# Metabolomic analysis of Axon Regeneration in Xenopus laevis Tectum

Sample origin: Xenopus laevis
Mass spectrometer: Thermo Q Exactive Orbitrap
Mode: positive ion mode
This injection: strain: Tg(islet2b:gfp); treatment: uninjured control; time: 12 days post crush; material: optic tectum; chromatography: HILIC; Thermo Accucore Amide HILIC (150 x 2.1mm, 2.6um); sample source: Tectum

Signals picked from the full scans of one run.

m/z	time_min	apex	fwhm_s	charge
437.234	0.73	5.5e5	4	1
130.159	0.73	5.5e5	3	-
330.315	0.73	5.3e5	3	-
497.234	0.73	5.3e5	3	-
144.982	0.73	5.3e5	3	-
581.364	0.73	5.1e5	4	1
342.336	0.73	5.0e5	4	-
208.117	0.73	4.9e5	3	-
331.208	0.73	4.9e5	3	-
308.242	0.73	4.8e5	3	-
372.258	0.73	4.8e5	4	-
212.149	0.73	4.8e5	3	-
483.247	0.73	4.8e5	3	1
132.003	0.73	4.7e5	3	-
111.092	0.73	4.6e5	4	-
182.190	0.73	4.6e5	4	-
571.299	0.73	4.5e5	4	1
371.091	0.73	4.5e5	3	1
719.352	0.73	4.5e5	3	1
302.283	0.73	4.4e5	3	-
313.320	0.73	4.3e5	4	1
520.331	0.73	4.3e5	3	1
240.180	0.73	4.2e5	3	-
69.045	0.73	4.1e5	4	-
368.424	0.73	4.1e5	3	-
338.260	0.73	4.0e5	3	-
742.448	0.73	4.0e5	3	1
129.138	0.73	4.0e5	3	-
374.341	0.73	3.9e5	4	-
472.362	0.73	3.8e5	4	-
421.316	0.73	3.8e5	5	1
195.122	0.73	3.8e5	3	-
91.054	0.73	3.8e5	4	-
499.221	0.73	3.7e5	3	-
541.261	0.73	3.7e5	3	-
160.133	0.73	3.6e5	3	-
506.323	0.73	3.5e5	5	1
615.325	0.73	3.4e5	3	1
285.289	0.73	3.4e5	4	-
481.261	0.73	3.4e5	3	-
270.315	0.73	3.4e5	4	-
239.148	0.73	3.4e5	4	-
280.299	0.73	3.4e5	3	-
155.144	0.73	3.3e5	3	-
81.045	0.73	3.3e5	4	-
564.357	0.73	3.3e5	4	1
763.378	0.73	3.3e5	3	-
188.164	0.73	3.2e5	3	-
285.327	0.73	3.2e5	3	-
625.390	0.73	3.2e5	4	1
100.112	0.73	3.2e5	4	-
251.185	0.73	3.2e5	4	-
516.388	0.73	3.1e5	5	-
172.169	0.73	3.1e5	3	-
254.284	0.73	3.1e5	3	-
729.417	0.73	3.1e5	4	-
752.513	0.73	3.0e5	3	1
387.086	0.73	3.0e5	3	-
786.475	0.73	3.0e5	3	1
158.154	0.73	3.0e5	3	-
121.974	0.73	3.0e5	3	-
127.123	0.73	2.9e5	3	-
123.079	0.73	2.9e5	4	-
146.980	0.73	2.9e5	3	-
272.294	0.73	2.8e5	3	-
465.260	0.73	2.8e5	3	-
95.061	0.73	2.7e5	4	-
659.351	0.73	2.6e5	3	1
186.185	0.73	2.6e5	3	-
200.200	0.73	2.6e5	3	-
312.362	0.73	2.5e5	3	-
268.211	0.73	2.5e5	4	-
462.297	0.73	2.5e5	4	-
114.128	0.73	2.4e5	3	-
242.247	0.73	2.4e5	3	-
71.082	0.73	2.4e5	3	-
228.232	0.73	2.4e5	4	-
87.092	0.73	2.4e5	4	-
405.260	0.73	2.4e5	3	-
336.273	0.73	2.3e5	4	-
214.216	0.73	2.3e5	3	-
585.287	0.73	2.3e5	10	-
296.242	0.73	2.3e5	4	-
122.096	0.73	2.3e5	3	-
434.266	0.73	2.2e5	3	-
525.287	0.73	2.2e5	3	-
703.377	0.73	2.2e5	3	-
428.336	0.73	2.2e5	4	-
560.414	0.73	2.2e5	5	-
271.274	0.73	2.2e5	3	-
400.305	0.73	2.2e5	3	-
416.284	0.73	2.1e5	5	-
405.052	0.73	2.1e5	3	-
347.166	0.73	2.1e5	5	-
545.244	0.73	2.1e5	3	-
258.278	0.73	2.0e5	3	-
449.347	0.73	2.0e5	4	-
169.170	0.73	2.0e5	6	-
669.416	0.73	2.0e5	5	-
495.089	0.73	2.0e5	6	-
155.154	0.73	2.0e5	3	-
174.148	0.73	1.9e5	3	-
150.127	0.73	1.9e5	3	-
303.141	0.73	1.9e5	3	-
299.305	0.73	1.9e5	3	-
144.138	0.73	1.9e5	3	-
276.268	0.73	1.9e5	3	-
328.320	0.73	1.8e5	3	-
193.181	0.73	1.8e5	7	-
277.077	0.73	1.8e5	3	-
165.138	0.73	1.8e5	3	-
429.372	0.73	1.7e5	6	-
425.286	0.73	1.7e5	3	-
796.540	0.73	1.7e5	4	-
240.966	0.73	1.7e5	4	-
342.101	0.73	1.7e5	3	-
550.349	0.73	1.7e5	4	1
511.084	0.73	1.7e5	7	-
334.286	0.73	1.7e5	5	-
120.081	0.73	1.7e5	3	-
148.096	0.73	1.7e5	4	-
389.250	0.73	1.6e5	5	-
340.257	0.73	1.6e5	6	-
483.164	0.73	1.6e5	3	-
117.102	0.73	1.6e5	3	-
594.375	0.73	1.6e5	6	-
210.133	0.73	1.6e5	6	-
140.068	0.73	1.5e5	3	-
183.149	0.73	1.5e5	3	-
222.170	0.73	1.5e5	6	-
173.078	0.73	1.5e5	6	-
280.190	0.73	1.5e5	6	-
438.377	0.73	1.5e5	4	-
439.221	0.73	1.5e5	3	-
608.383	0.73	1.5e5	3	-
202.180	0.73	1.4e5	4	-
90.977	0.73	1.4e5	6	-
807.404	0.73	1.4e5	7	-
301.074	0.73	1.4e5	3	-
356.315	0.73	1.4e5	3	-
97.076	0.73	1.4e5	4	-
316.320	0.73	1.3e5	3	-
376.356	0.73	1.3e5	4	-
108.081	0.73	1.3e5	4	-
195.149	0.73	1.3e5	5	-
250.201	0.73	1.3e5	4	-
394.352	0.73	1.3e5	3	-
474.290	0.73	1.3e5	4	-
479.094	0.73	1.3e5	4	-
424.362	0.73	1.3e5	4	-
230.247	0.73	1.3e5	4	-
659.582	0.73	1.3e5	3	1
391.192	0.73	1.3e5	3	-
130.086	0.73	1.2e5	4	-
460.310	0.73	1.2e5	5	-
736.541	0.73	1.2e5	6	-
81.988	0.73	1.2e5	6	-
136.112	0.73	1.2e5	3	-
115.123	0.73	1.2e5	3	-
708.509	0.73	1.2e5	5	-
156.042	0.73	1.2e5	5	-
252.143	0.73	1.2e5	6	-
176.143	0.73	1.1e5	4	-
830.500	0.73	1.1e5	6	-
129.102	0.73	1.1e5	4	-
219.094	0.73	1.1e5	4	-
283.174	0.73	1.1e5	4	-
569.313	0.73	1.1e5	5	-
190.107	0.73	1.1e5	7	-
141.102	0.73	1.1e5	5	-
88.112	0.83	1.1e6	3	-
113.107	0.83	1.1e6	4	-
279.092	0.83	8.7e5	4	1
300.325	0.83	8.1e5	4	1
421.316	0.83	7.2e5	5	1
79.990	0.83	7.0e5	3	-
282.315	0.83	5.9e5	4	1
305.156	0.83	5.0e5	4	1
360.361	0.83	5.0e5	4	-
344.227	0.83	4.1e5	5	-
318.291	0.83	3.8e5	4	1
203.175	0.83	3.7e5	4	-
261.130	0.83	3.6e5	4	-
217.104	0.83	3.0e5	4	-
532.382	0.83	3.0e5	5	1
87.100	0.83	2.8e5	3	-
346.309	0.83	2.8e5	4	1
118.086	0.83	2.7e5	4	-
118.123	0.83	2.6e5	4	-
610.370	0.83	2.6e5	5	1
365.156	0.83	2.6e5	4	-
399.249	0.83	2.5e5	4	1
321.130	0.83	2.5e5	4	-
566.344	0.83	2.4e5	5	1
318.278	0.83	2.2e5	4	1
144.982	0.83	2.2e5	4	-
488.356	0.83	2.2e5	5	1
132.102	0.83	2.2e5	4	-
409.182	0.83	2.1e5	4	-
95.061	0.83	2.1e5	3	-
